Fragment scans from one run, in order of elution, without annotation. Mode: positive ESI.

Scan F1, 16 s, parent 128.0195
(128.0190, 100)
(123.0137, 2)
(118.0333, 3)
(113.0247, 4)
(112.0070, 2)
(111.0091, 1)
(110.0094, 24)
(105.0042, 3)
(100.0240, 2)
(86.9952, 1)
(82.0143, 2)

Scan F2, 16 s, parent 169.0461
(169.0487, 14)
(165.0649, 6)
(165.0048, 7)
(164.0432, 7)
(164.0194, 10)
(163.0197, 100)
(157.0435, 6)
(152.0298, 4)
(151.0370, 5)
(147.0457, 6)
(147.0040, 6)
(146.0294, 9)
(145.9762, 7)
(145.0096, 58)
(143.0412, 6)
(140.0009, 4)
(128.0219, 5)
(126.9994, 12)
(103.9816, 6)

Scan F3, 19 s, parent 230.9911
(230.9915, 60)
(229.1572, 100)
(229.0576, 17)
(214.0685, 56)
(212.0096, 33)
(201.0071, 24)
(200.0249, 19)
(196.0583, 19)
(191.0395, 21)
(188.0478, 18)
(186.0957, 37)
(182.9857, 24)
(176.0046, 16)
(175.1019, 16)
(171.0751, 63)
(162.9905, 21)
(153.0145, 19)
(149.0329, 16)
(144.1038, 21)
(143.0871, 44)
(142.0906, 23)
(134.0014, 23)
(131.9807, 24)
(127.0314, 81)
(116.9146, 34)
(116.0746, 27)
(115.0050, 18)
(113.9558, 20)

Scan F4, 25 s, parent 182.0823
(182.0830, 85)
(177.9808, 18)
(171.0451, 6)
(169.0340, 6)
(166.0578, 7)
(165.9967, 13)
(165.0570, 79)
(159.9701, 100)
(158.9597, 7)
(157.9733, 14)
(155.0206, 6)
(142.9836, 7)
(141.9583, 37)
(139.9688, 6)
(137.0781, 6)
(136.0771, 84)
(135.0655, 8)
(131.9721, 6)
(129.9789, 18)
(126.9996, 12)
(125.0012, 7)
(123.0428, 17)
(120.9275, 9)
(119.0515, 22)
(113.9615, 22)
(112.9678, 7)
(111.9670, 10)
(97.9721, 10)

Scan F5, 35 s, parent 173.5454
(171.0447, 100)
(171.0190, 9)
(164.0343, 7)
(162.0382, 32)
(159.0306, 9)
(156.9602, 4)
(150.0163, 10)
(148.0422, 10)
(147.0441, 16)
(137.0293, 12)
(132.0104, 7)
(126.9722, 5)
(118.0302, 9)
(97.0318, 7)
(87.0435, 9)

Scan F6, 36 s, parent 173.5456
(171.0967, 8)
(171.0420, 100)
(170.1043, 6)
(169.0299, 6)
(167.9440, 7)
(162.0403, 38)
(161.8490, 10)
(161.0107, 9)
(156.9759, 5)
(153.0325, 9)
(150.0244, 23)
(149.9987, 7)
(146.9691, 9)
(134.9465, 6)
(131.1015, 8)
(128.0279, 7)
(122.0186, 6)
(115.0081, 5)
(106.9908, 6)
(84.9607, 16)

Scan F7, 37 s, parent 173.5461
(171.0426, 100)
(170.0433, 16)
(165.0420, 6)
(162.0340, 7)
(161.0113, 7)
(158.0110, 6)
(156.9626, 6)
(154.9453, 5)
(152.9801, 5)
(150.0074, 15)
(148.0520, 14)
(146.9968, 8)
(142.9869, 7)
(138.9675, 5)
(133.0180, 9)
(129.0187, 9)
(106.0068, 9)
(98.9732, 5)
(97.0305, 8)
(91.0382, 6)

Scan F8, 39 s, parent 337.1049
(337.1071, 100)
(335.0908, 3)
(333.0702, 4)
(331.8606, 3)
(301.9055, 8)
(299.0896, 3)
(292.9325, 4)
(290.0218, 6)
(276.9217, 5)
(274.8949, 5)
(270.0778, 5)
(258.8954, 12)
(247.9906, 5)
(245.7655, 5)
(243.0757, 7)
(242.9457, 7)
(229.0547, 3)
(221.9774, 5)
(221.0315, 2)
(189.0107, 4)
(174.9730, 3)
(168.9353, 3)
(159.9682, 5)
(152.0684, 5)
(91.0386, 4)
(85.0274, 4)

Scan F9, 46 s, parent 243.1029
(238.9907, 32)
(234.9526, 26)
(233.0329, 31)
(230.9370, 40)
(229.0932, 69)
(226.0851, 31)
(223.9807, 16)
(213.0498, 32)
(210.0706, 41)
(203.0696, 32)
(201.0536, 31)
(199.1134, 37)
(194.9370, 37)
(189.0554, 79)
(189.0355, 28)
(175.0327, 37)
(170.0773, 35)
(166.9401, 29)
(155.0905, 29)
(154.0711, 35)
(131.0495, 100)
(123.0442, 38)
(118.0675, 26)
(99.9827, 32)

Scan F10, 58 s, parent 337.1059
(337.1098, 100)
(335.2351, 5)
(335.1182, 5)
(332.9478, 7)
(332.2275, 8)
(299.9784, 6)
(296.9368, 9)
(280.0254, 6)
(260.1100, 8)
(259.0406, 8)
(249.9864, 6)
(242.0632, 9)
(211.0436, 3)
(162.9344, 4)
(137.0611, 12)
(121.0379, 11)
(83.0223, 7)

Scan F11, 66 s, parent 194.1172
(194.1194, 100)
(185.1342, 9)
(179.0342, 11)
(177.0825, 11)
(173.0453, 7)
(170.9686, 11)
(170.0283, 9)
(169.9610, 6)
(164.9891, 12)
(162.9736, 13)
(161.0389, 9)
(150.0318, 8)
(137.0255, 9)
(135.0487, 11)
(135.0291, 11)
(121.0538, 10)
(107.0522, 22)
(98.9803, 7)

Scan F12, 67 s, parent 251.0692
(251.0715, 100)
(245.9335, 8)
(240.0825, 8)
(238.0658, 12)
(237.0786, 13)
(234.9550, 30)
(224.0164, 9)
(219.0203, 6)
(216.9718, 10)
(216.9192, 14)
(203.0268, 8)
(198.9253, 8)
(192.1952, 10)
(178.0856, 6)
(176.9950, 6)
(143.0196, 7)
(95.0848, 5)

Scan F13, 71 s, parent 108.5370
(98.5115, 100)
(96.0081, 27)

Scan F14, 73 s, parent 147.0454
(147.0458, 100)
(134.0565, 6)
(130.0133, 10)
(120.0532, 5)
(119.0482, 17)
(105.0324, 3)
(91.0551, 7)

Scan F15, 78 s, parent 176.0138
(176.0170, 67)
(170.9701, 74)
(163.9608, 100)
(159.9748, 67)
(159.0148, 28)
(158.9712, 87)
(158.0040, 95)
(157.1344, 44)
(156.9626, 56)
(151.9447, 62)
(149.0601, 72)
(134.9411, 67)
(125.0036, 51)
(119.0441, 67)
(117.0165, 54)
(84.9618, 82)

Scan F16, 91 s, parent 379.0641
(379.0675, 100)
(370.1503, 7)
(361.0740, 7)
(360.2287, 17)
(342.2293, 8)
(337.0572, 8)
(333.1278, 7)
(296.8397, 7)
(287.1057, 7)
(267.0034, 7)
(258.8795, 8)
(257.0772, 7)
(251.0261, 8)
(250.0491, 10)
(246.9700, 7)
(243.0419, 10)
(233.0276, 41)
(218.0782, 12)
(197.0378, 7)
(177.0519, 10)
(169.0842, 10)
(169.0217, 15)
(149.0470, 8)
(147.0456, 36)
(133.1473, 7)
(124.9915, 8)
(119.0496, 13)
(105.0324, 7)

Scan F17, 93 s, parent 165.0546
(165.0565, 100)
(162.0062, 6)
(157.2054, 4)
(156.9799, 2)
(144.0002, 4)
(142.9706, 3)
(137.0600, 28)
(133.9808, 3)
(110.0678, 2)
(109.0664, 7)
(105.0731, 3)
(102.9719, 2)
(95.0434, 1)
(91.0573, 3)
(84.9599, 2)

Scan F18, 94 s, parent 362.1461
(360.1094, 6)
(333.0913, 5)
(322.0804, 6)
(317.0400, 5)
(311.8954, 5)
(303.0677, 6)
(289.1018, 6)
(285.2054, 8)
(257.0572, 8)
(220.0126, 8)
(219.1367, 6)
(219.1091, 7)
(215.0834, 8)
(188.0974, 8)
(179.0305, 6)
(166.0567, 11)
(166.0281, 7)
(165.0947, 10)
(165.0547, 100)
(163.0623, 7)
(148.0550, 7)
(147.0423, 10)
(137.0576, 23)
(125.0551, 6)
(117.0333, 6)
(116.0715, 7)
(94.0425, 8)
(91.0561, 7)

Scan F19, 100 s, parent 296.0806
(296.0821, 4)
(291.0396, 7)
(282.0732, 8)
(275.0580, 5)
(273.0641, 67)
(264.0577, 16)
(255.0497, 5)
(245.0379, 4)
(237.0296, 6)
(219.0216, 8)
(203.0237, 5)
(164.0406, 10)
(163.0394, 100)
(161.0184, 6)
(158.9943, 4)
(131.0023, 5)

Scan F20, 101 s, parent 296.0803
(291.0409, 6)
(275.0596, 5)
(274.0645, 12)
(273.0641, 50)
(264.0586, 16)
(255.0538, 9)
(237.0322, 11)
(219.0190, 7)
(203.0250, 10)
(167.0238, 5)
(164.0456, 7)
(163.0400, 100)
(124.9908, 5)
(121.0638, 7)
(105.0340, 5)
(85.0264, 7)

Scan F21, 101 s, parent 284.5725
(282.9964, 15)
(274.0519, 12)
(273.0620, 100)
(264.3059, 12)
(251.0502, 20)
(246.0463, 14)
(240.0335, 13)
(238.0251, 12)
(237.0260, 15)
(237.0025, 12)
(219.0226, 13)
(216.9734, 11)
(200.0377, 13)
(194.0284, 13)
(193.1097, 11)
(186.9623, 20)
(182.0040, 17)
(175.9648, 12)
(174.9712, 14)
(169.0938, 11)
(168.9842, 17)
(164.0406, 15)
(163.0407, 96)
(159.0699, 12)
(142.9803, 13)
(135.0808, 12)
(116.9862, 26)
(98.9790, 16)

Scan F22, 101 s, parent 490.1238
(490.1246, 44)
(471.1510, 9)
(435.1262, 7)
(417.1030, 5)
(341.0868, 7)
(331.1010, 4)
(326.0962, 16)
(325.0935, 84)
(273.0829, 4)
(193.0528, 6)
(185.0199, 6)
(179.0336, 15)
(164.0427, 7)
(163.0397, 100)
(129.0566, 6)

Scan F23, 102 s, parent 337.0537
(337.0543, 100)
(335.0773, 4)
(331.1239, 4)
(319.0478, 5)
(317.0952, 3)
(312.0280, 3)
(310.9114, 4)
(307.2184, 3)
(302.1783, 3)
(301.0541, 4)
(295.9042, 3)
(280.0364, 3)
(279.0300, 3)
(278.9629, 3)
(276.9094, 3)
(256.0272, 3)
(249.0343, 4)
(245.0619, 5)
(235.1094, 3)
(233.0957, 4)
(215.0155, 3)
(187.0320, 4)
(186.1008, 7)
(182.1187, 3)
(177.0711, 5)
(163.0625, 3)
(147.0111, 4)
(87.0560, 4)

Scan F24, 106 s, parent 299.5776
(297.0814, 7)
(292.9754, 5)
(291.0683, 7)
(288.0704, 28)
(280.0709, 8)
(279.0638, 100)
(279.0062, 6)
(253.0459, 5)
(253.0131, 5)
(251.7167, 5)
(243.0144, 5)
(231.1021, 6)
(210.9720, 5)
(206.2313, 6)
(193.0511, 80)
(192.0395, 6)
(190.9592, 5)
(185.0144, 5)
(176.7967, 6)
(175.0359, 5)
(168.0357, 5)
(159.1189, 5)
(155.0206, 7)
(154.0428, 5)
(143.0015, 6)
(140.9813, 5)
(124.9910, 5)
(85.0289, 12)

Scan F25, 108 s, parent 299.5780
(289.0782, 15)
(288.0766, 27)
(285.0115, 15)
(283.2625, 11)
(282.8945, 14)
(279.0657, 93)
(275.9949, 15)
(272.0538, 11)
(271.0679, 16)
(270.2937, 12)
(270.0587, 15)
(269.9994, 15)
(267.9724, 11)
(267.0093, 14)
(255.0357, 11)
(248.0500, 11)
(240.0429, 12)
(224.0536, 11)
(207.0138, 11)
(205.0234, 14)
(193.0514, 100)
(181.0011, 10)
(173.9880, 14)
(161.0122, 14)
(140.9914, 15)
(98.9782, 17)
(85.0288, 23)
(83.0497, 11)

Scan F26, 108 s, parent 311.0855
(309.1351, 11)
(309.0316, 11)
(308.6878, 12)
(303.0130, 7)
(297.0811, 11)
(295.0122, 11)
(291.0456, 9)
(288.0689, 11)
(280.0602, 10)
(279.0645, 100)
(250.8639, 7)
(237.0290, 13)
(225.1642, 7)
(221.0322, 8)
(219.0391, 8)
(203.0239, 9)
(197.2024, 8)
(193.0501, 47)
(181.0063, 6)
(161.0213, 9)
(152.0735, 7)
(142.9550, 7)
(140.9828, 7)
(127.0423, 7)
(119.0484, 8)
(105.0321, 6)
(98.9752, 8)
(85.0280, 29)

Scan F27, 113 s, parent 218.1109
(207.0419, 9)
(202.1046, 7)
(201.1661, 8)
(201.0332, 7)
(200.0920, 26)
(198.0110, 7)
(196.9849, 8)
(192.1714, 17)
(191.1808, 12)
(184.0777, 7)
(179.0015, 8)
(175.0994, 12)
(174.0921, 51)
(173.1003, 37)
(173.0878, 29)
(172.0986, 100)
(159.0458, 5)
(154.0837, 16)
(149.0083, 10)
(147.0590, 7)
(146.0960, 8)
(143.0907, 10)
(131.0805, 9)
(125.9835, 9)
(122.0682, 8)
(116.0324, 12)
(112.0441, 8)
(109.0708, 12)

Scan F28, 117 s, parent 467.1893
(465.2051, 16)
(446.0456, 22)
(426.0892, 14)
(423.0083, 22)
(406.0427, 15)
(387.0951, 25)
(377.1085, 18)
(369.1476, 14)
(325.0262, 17)
(315.1104, 40)
(306.1298, 16)
(291.0091, 25)
(290.0523, 14)
(289.0528, 100)
(250.0815, 14)
(245.0579, 19)
(239.0452, 22)
(237.0886, 14)
(225.0433, 16)
(222.0650, 17)
(207.0541, 20)
(203.0480, 15)
(197.0541, 16)
(192.0650, 18)
(177.0828, 18)
(163.0760, 20)
(162.0648, 17)
(161.0567, 20)

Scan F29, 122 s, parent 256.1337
(256.1366, 100)
(252.9604, 13)
(244.0947, 20)
(241.1198, 9)
(239.0462, 11)
(237.0445, 11)
(235.0990, 13)
(235.0748, 10)
(234.9408, 19)
(229.0481, 50)
(227.0758, 30)
(226.0852, 38)
(224.1137, 12)
(217.0674, 10)
(213.0537, 14)
(212.0674, 9)
(203.0710, 9)
(201.0586, 10)
(200.0759, 10)
(189.0530, 16)
(184.0529, 10)
(183.9097, 9)
(177.0067, 16)
(176.0790, 10)
(158.1083, 10)
(157.0688, 10)
(134.0579, 9)
(131.0450, 16)

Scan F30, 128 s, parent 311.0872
(309.1286, 5)
(309.0993, 6)
(309.0328, 6)
(305.0529, 10)
(300.0818, 6)
(297.0796, 10)
(291.0439, 8)
(290.0818, 6)
(288.0674, 49)
(287.0469, 6)
(256.0594, 4)
(238.8953, 5)
(237.0313, 8)
(234.0548, 6)
(231.0501, 4)
(227.0390, 7)
(221.0380, 6)
(219.0171, 9)
(205.0224, 5)
(201.0034, 5)
(194.0495, 7)
(193.0500, 100)
(179.0248, 4)
(178.0284, 7)
(161.0200, 7)
(143.0019, 6)
(127.0368, 6)
(83.0239, 5)

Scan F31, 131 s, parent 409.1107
(409.1149, 100)
(374.9039, 12)
(373.0294, 11)
(349.1335, 12)
(340.0623, 16)
(339.2264, 11)
(329.0244, 11)
(321.0620, 9)
(297.8729, 11)
(291.0911, 9)
(283.1099, 11)
(273.0549, 13)
(267.0344, 11)
(253.1369, 10)
(233.0768, 11)
(229.0884, 13)
(219.0916, 10)
(211.0741, 13)
(208.0271, 10)
(207.0653, 13)
(177.0051, 10)
(164.0705, 12)
(151.0372, 9)
(145.0491, 14)
(133.0621, 12)
(129.0207, 11)
(121.0654, 10)
(87.0550, 11)

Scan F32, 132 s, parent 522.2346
(522.2337, 100)
(519.2378, 8)
(517.1127, 5)
(504.2184, 6)
(498.5009, 5)
(455.0851, 5)
(389.2174, 8)
(385.1618, 9)
(367.1422, 18)
(239.0896, 6)
(227.1640, 17)
(224.0985, 14)
(223.0964, 98)
(223.0518, 6)
(210.1520, 8)
(209.1542, 47)
(207.0686, 13)
(191.1454, 12)
(163.1470, 5)
(163.0412, 5)
(158.1723, 5)
(149.0982, 8)
(145.0507, 8)
(138.0932, 19)
(122.0308, 7)
(121.0641, 18)
(121.0282, 45)
(83.9437, 5)

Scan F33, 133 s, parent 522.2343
(522.2329, 100)
(520.2314, 5)
(519.2520, 13)
(519.1520, 5)
(519.0192, 6)
(507.9983, 6)
(504.2185, 6)
(462.9307, 5)
(385.1539, 14)
(368.1440, 7)
(367.1436, 12)
(342.2624, 8)
(265.0883, 5)
(239.0867, 6)
(237.1825, 10)
(227.1616, 18)
(223.0969, 56)
(219.1751, 5)
(209.1548, 35)
(207.0646, 8)
(191.1794, 9)
(191.1419, 6)
(179.1415, 6)
(138.0923, 25)
(122.0598, 6)
(121.0633, 9)
(121.0302, 40)
(106.0409, 6)

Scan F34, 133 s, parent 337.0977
(335.1317, 67)
(335.0620, 100)
(312.9287, 59)
(306.0626, 62)
(294.9203, 93)
(294.0694, 74)
(292.1061, 100)
(290.1010, 78)
(288.0424, 48)
(284.9884, 50)
(266.1455, 45)
(265.0735, 57)
(257.0639, 52)
(252.1193, 50)
(247.0117, 45)
(238.0798, 50)
(234.9897, 57)
(229.1204, 50)
(226.1153, 52)
(217.0592, 45)
(207.0674, 98)
(204.0366, 57)
(201.0088, 59)
(189.0839, 50)
(178.0515, 50)
(168.0744, 52)
(163.0440, 67)
(143.0050, 48)

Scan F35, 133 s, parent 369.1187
(369.1227, 57)
(352.1104, 16)
(351.1127, 12)
(351.0674, 11)
(339.8407, 12)
(330.6551, 12)
(327.1590, 25)
(321.0796, 18)
(320.0704, 11)
(281.1166, 10)
(277.9998, 13)
(247.0153, 11)
(242.0559, 10)
(225.0766, 10)
(208.0729, 21)
(207.0628, 100)
(205.0154, 10)
(203.0778, 11)
(198.0733, 12)
(186.0943, 12)
(176.0522, 19)
(175.0376, 38)
(165.0553, 12)
(147.0461, 18)
(127.0385, 19)
(121.0620, 13)
(117.0460, 14)
(103.0530, 11)

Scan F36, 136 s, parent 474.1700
(474.1688, 100)
(432.1805, 6)
(431.1836, 19)
(430.1792, 100)
(245.0795, 8)
(230.0961, 9)
(223.0614, 18)
(203.0730, 19)
(186.1074, 17)
(185.0990, 64)
(127.0338, 23)
(126.0258, 8)

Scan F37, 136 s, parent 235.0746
(230.0966, 41)
(220.1359, 4)
(203.0716, 100)
(187.0403, 15)
(186.1047, 27)
(175.0399, 11)
(173.0447, 6)
(171.0512, 13)
(147.0828, 5)
(127.0313, 21)
(115.0536, 5)

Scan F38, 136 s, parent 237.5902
(231.0987, 6)
(230.0963, 47)
(204.0752, 9)
(203.0713, 100)
(187.0425, 8)
(186.1063, 37)
(175.0412, 21)
(127.0333, 28)

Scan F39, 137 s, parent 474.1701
(474.1707, 70)
(432.1844, 7)
(431.1874, 23)
(430.1798, 92)
(430.1313, 5)
(371.1008, 6)
(230.0991, 6)
(225.1505, 6)
(207.0677, 4)
(203.0706, 21)
(187.0412, 8)
(186.1038, 29)
(185.0996, 100)
(177.0546, 14)
(175.0401, 4)
(127.0327, 38)
(126.0253, 11)

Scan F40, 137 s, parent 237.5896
(231.0979, 5)
(230.0976, 44)
(204.0771, 11)
(203.0710, 100)
(203.0381, 4)
(187.0389, 13)
(186.1082, 23)
(176.0478, 6)
(175.0397, 17)
(127.0317, 20)
(119.0479, 5)

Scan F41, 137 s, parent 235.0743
(235.0742, 16)
(231.0556, 59)
(230.0958, 46)
(227.0782, 8)
(225.0660, 10)
(223.0761, 8)
(223.0479, 8)
(222.7584, 11)
(222.0513, 37)
(221.0305, 10)
(219.0831, 9)
(212.9408, 8)
(203.0741, 100)
(203.0237, 50)
(186.1056, 30)
(186.0191, 9)
(179.0331, 9)
(175.0374, 12)
(161.0151, 24)
(159.0748, 9)
(155.0878, 11)
(147.0506, 15)
(143.0067, 7)
(127.0321, 25)
(122.0373, 13)
(121.0290, 52)
(116.9868, 8)
(85.0280, 8)

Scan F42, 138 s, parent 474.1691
(474.1676, 56)
(472.1424, 12)
(431.1939, 30)
(430.1843, 100)
(429.1099, 14)
(422.1489, 13)
(365.0462, 18)
(352.4182, 12)
(330.1237, 12)
(323.0454, 29)
(312.1241, 12)
(281.0723, 28)
(227.0578, 13)
(225.1454, 33)
(207.1347, 29)
(204.0644, 13)
(203.0665, 24)
(189.1252, 14)
(185.0977, 90)
(177.0562, 28)
(176.0414, 14)
(175.0365, 21)
(158.9943, 13)
(145.0266, 17)
(127.0320, 69)
(123.1132, 12)
(121.0266, 14)
(103.9788, 13)

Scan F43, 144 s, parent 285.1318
(285.1327, 100)
(278.9391, 4)
(275.1158, 8)
(273.0864, 5)
(271.0453, 10)
(268.0614, 8)
(264.0931, 5)
(264.0659, 5)
(262.9473, 4)
(262.9223, 5)
(259.0349, 6)
(249.1507, 5)
(243.0558, 13)
(241.0785, 7)
(237.0171, 6)
(230.0892, 5)
(227.0620, 6)
(223.9992, 9)
(215.0589, 7)
(198.0579, 4)
(181.0680, 5)
(165.0621, 5)
(162.1218, 5)
(139.0085, 4)
(138.0249, 7)
(116.9834, 6)
(110.9767, 4)
(85.0284, 5)

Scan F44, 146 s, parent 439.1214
(439.1216, 100)
(437.2203, 29)
(437.1103, 54)
(416.0657, 12)
(408.0600, 12)
(394.1210, 23)
(393.1102, 18)
(354.0958, 27)
(353.0855, 80)
(353.0403, 14)
(335.0529, 12)
(324.1120, 16)
(300.0919, 13)
(279.0875, 11)
(265.1218, 11)
(265.0007, 12)
(257.0067, 11)
(245.0533, 13)
(214.9026, 11)
(212.0905, 15)
(206.0533, 11)
(191.1150, 13)
(168.0655, 12)
(147.0209, 16)
(127.0356, 16)
(115.0338, 13)
(86.0976, 17)
(84.0556, 15)

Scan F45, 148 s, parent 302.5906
(301.0709, 9)
(300.0753, 8)
(299.0782, 23)
(298.0743, 18)
(290.0931, 10)
(284.0745, 14)
(280.0674, 15)
(279.0383, 40)
(261.0265, 9)
(259.0981, 28)
(238.0348, 10)
(237.0278, 61)
(225.1087, 15)
(224.1062, 65)
(220.0519, 10)
(219.0206, 21)
(209.0555, 21)
(191.2331, 8)
(191.0409, 32)
(189.0094, 15)
(182.9996, 8)
(178.0072, 11)
(158.9965, 16)
(127.0404, 12)
(106.0411, 8)
(105.0327, 100)
(98.9731, 12)
(85.0267, 16)

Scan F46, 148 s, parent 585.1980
(585.1930, 100)
(583.2703, 11)
(583.1808, 7)
(513.3661, 9)
(442.1166, 10)
(432.6929, 7)
(427.1594, 8)
(426.1494, 16)
(417.1068, 7)
(405.1926, 10)
(365.1064, 37)
(312.0976, 8)
(303.0940, 18)
(298.0721, 8)
(264.1059, 7)
(245.0694, 8)
(242.1184, 30)
(237.0253, 9)
(231.0614, 6)
(225.1099, 13)
(224.1095, 41)
(184.0653, 7)
(167.0708, 14)
(162.0689, 10)
(133.0679, 10)
(121.0252, 7)
(105.0396, 7)
(85.0261, 8)

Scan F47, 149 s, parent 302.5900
(298.0797, 73)
(290.0896, 24)
(285.0958, 51)
(284.0797, 20)
(279.0380, 39)
(271.1047, 21)
(266.0856, 23)
(261.0092, 20)
(259.0932, 42)
(258.0757, 31)
(255.0408, 21)
(250.0731, 19)
(245.0889, 36)
(241.0785, 17)
(237.0294, 71)
(235.1337, 18)
(233.0707, 18)
(218.0733, 28)
(209.0665, 42)
(203.2474, 21)
(203.0619, 17)
(175.0794, 36)
(174.9855, 18)
(131.0027, 18)
(117.0740, 27)
(105.0319, 100)
(98.9768, 19)
(95.0500, 17)

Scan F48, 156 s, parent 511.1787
(511.1791, 100)
(509.1828, 22)
(508.2491, 3)
(508.1815, 62)
(427.1571, 4)
(426.1429, 10)
(425.1411, 56)
(407.1305, 11)
(385.1533, 3)
(281.0744, 3)
(266.0638, 3)
(261.1303, 5)
(260.1283, 25)
(243.1214, 9)
(242.1169, 43)
(227.0948, 3)
(225.0985, 3)
(224.1015, 3)
(223.0949, 8)
(210.0915, 6)
(205.0814, 3)
(200.0699, 4)
(189.0730, 5)
(188.0723, 24)
(130.0651, 5)
(121.0282, 4)
(81.0316, 3)

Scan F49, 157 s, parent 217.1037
(217.1040, 6)
(193.0570, 4)
(152.0730, 7)
(135.0638, 10)
(134.0607, 88)
(122.0697, 7)
(121.0657, 100)
(121.0445, 4)
(109.0721, 5)
(105.0445, 7)
(93.0775, 6)

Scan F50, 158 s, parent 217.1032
(217.1071, 15)
(152.0700, 6)
(138.0880, 6)
(135.0638, 7)
(134.0609, 80)
(122.0670, 8)
(121.0640, 100)

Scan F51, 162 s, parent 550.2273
(547.2267, 4)
(512.1998, 4)
(511.2026, 9)
(404.1682, 5)
(243.1199, 9)
(242.1185, 60)
(242.0815, 5)
(225.1091, 15)
(224.1079, 100)
(105.0331, 19)

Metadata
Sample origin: Citrus sinensis
Instrument: maXis 4G
Preparation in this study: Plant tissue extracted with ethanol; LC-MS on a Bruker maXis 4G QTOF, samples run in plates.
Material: Roots
Genotype: rootstock: Swingle
Strain: Hamlin
Hlb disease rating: 3.5
Title: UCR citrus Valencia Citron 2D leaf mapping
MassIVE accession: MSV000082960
